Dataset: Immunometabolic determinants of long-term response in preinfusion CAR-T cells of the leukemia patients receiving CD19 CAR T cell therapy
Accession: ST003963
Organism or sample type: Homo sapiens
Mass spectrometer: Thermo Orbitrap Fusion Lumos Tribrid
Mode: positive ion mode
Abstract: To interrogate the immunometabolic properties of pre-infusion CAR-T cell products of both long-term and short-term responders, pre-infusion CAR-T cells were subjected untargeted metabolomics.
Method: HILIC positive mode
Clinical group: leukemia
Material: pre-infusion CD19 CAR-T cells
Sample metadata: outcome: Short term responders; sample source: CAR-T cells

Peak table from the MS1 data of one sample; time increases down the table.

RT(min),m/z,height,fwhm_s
1.32,278.175,1.1e5,10
1.33,115.087,8.0e5,19
1.33,101.035,3.1e5,6
1.33,149.082,2.8e5,14
1.33,86.084,2.8e5,7
1.33,108.081,2.7e5,129
1.33,76.039,2.6e5,7
1.33,138.066,2.4e5,27
1.33,165.113,2.2e5,14
1.33,161.082,2.2e5,10
1.33,86.079,2.1e5,12
1.33,178.109,2.0e5,7
1.33,119.082,1.8e5,7
1.33,192.124,1.6e5,10
1.33,84.056,1.6e5,4
1.33,96.056,1.5e5,7
1.33,96.068,1.4e5,8
1.33,254.175,1.4e5,3
1.33,204.124,1.4e5,10
1.33,179.093,1.3e5,10
1.33,229.120,1.3e5,8
1.33,165.077,1.2e5,5
1.33,150.103,1.1e5,4
1.33,148.087,1.1e5,6
1.33,168.138,1.0e5,16
1.33,175.098,1.0e5,6
1.33,121.076,1.0e5,17
1.33,142.097,9.2e4,14
1.33,123.100,1.0e6,26
1.34,240.196,1.1e5,26
1.35,112.087,5.1e5,6
1.35,214.144,5.0e5,136
1.35,99.092,4.2e5,56
1.35,202.108,4.1e5,7
1.35,190.109,2.3e5,11
1.35,227.212,1.7e5,55
1.35,177.113,1.4e5,10
1.35,120.056,1.1e5,10
1.35,108.056,1.0e5,5
1.35,84.044,9.9e4,8
1.35,364.233,9.8e4,7
1.35,142.061,9.0e4,6
1.36,288.253,7.9e5,157
1.36,137.096,2.3e5,152
1.36,290.160,2.2e5,79
1.36,214.123,1.4e5,44
1.36,320.207,1.2e5,13
1.36,251.164,1.0e5,49
1.36,189.123,9.7e4,21
1.36,373.247,9.5e4,2
1.36,438.379,9.5e4,27
1.36,207.159,9.1e4,11
1.37,96.081,1.4e5,60
1.37,228.160,1.3e5,23
1.37,339.345,1.2e5,88
1.37,71.060,1.1e5,45
1.38,276.196,2.2e5,131
1.39,318.191,1.5e5,100
1.39,335.295,1.4e5,30
1.40,101.060,1.3e5,93
1.40,330.264,1.1e5,35
1.40,341.196,9.5e4,24
1.40,146.060,9.5e4,11
1.40,348.202,9.3e4,22
1.41,396.347,2.1e5,98
1.41,212.128,2.0e5,53
1.41,242.212,1.1e5,19
1.41,114.111,9.2e4,22
1.41,122.100,1.4e5,9
1.42,124.059,1.0e6,10
1.42,327.202,1.2e5,19
1.42,251.128,1.0e5,10
1.42,79.042,9.4e4,26
1.42,302.196,9.4e4,6
1.42,241.144,9.3e4,46
1.43,80.049,7.4e5,6
1.43,89.071,1.0e5,4
1.43,135.117,1.0e5,19
1.43,230.104,9.8e4,26
1.43,213.160,9.7e4,8
1.43,163.148,9.3e4,14
1.43,134.081,9.1e4,10
1.44,114.091,8.4e5,8
1.44,178.284,4.8e5,3
1.44,164.107,1.3e5,33
1.44,676.547,1.1e5,10
1.44,270.279,9.1e4,13
1.45,123.117,2.3e5,113
1.45,123.057,2.3e5,6
1.45,267.159,1.8e5,106
1.45,169.097,1.4e5,64
1.45,256.176,1.4e5,14
1.45,149.096,1.4e5,57
1.45,112.076,1.3e5,68
1.45,139.112,1.3e5,50
1.45,220.170,1.3e5,98
1.45,762.591,1.2e5,3
1.45,689.559,1.2e5,3
1.45,242.175,1.1e5,111
1.45,314.217,1.1e5,4
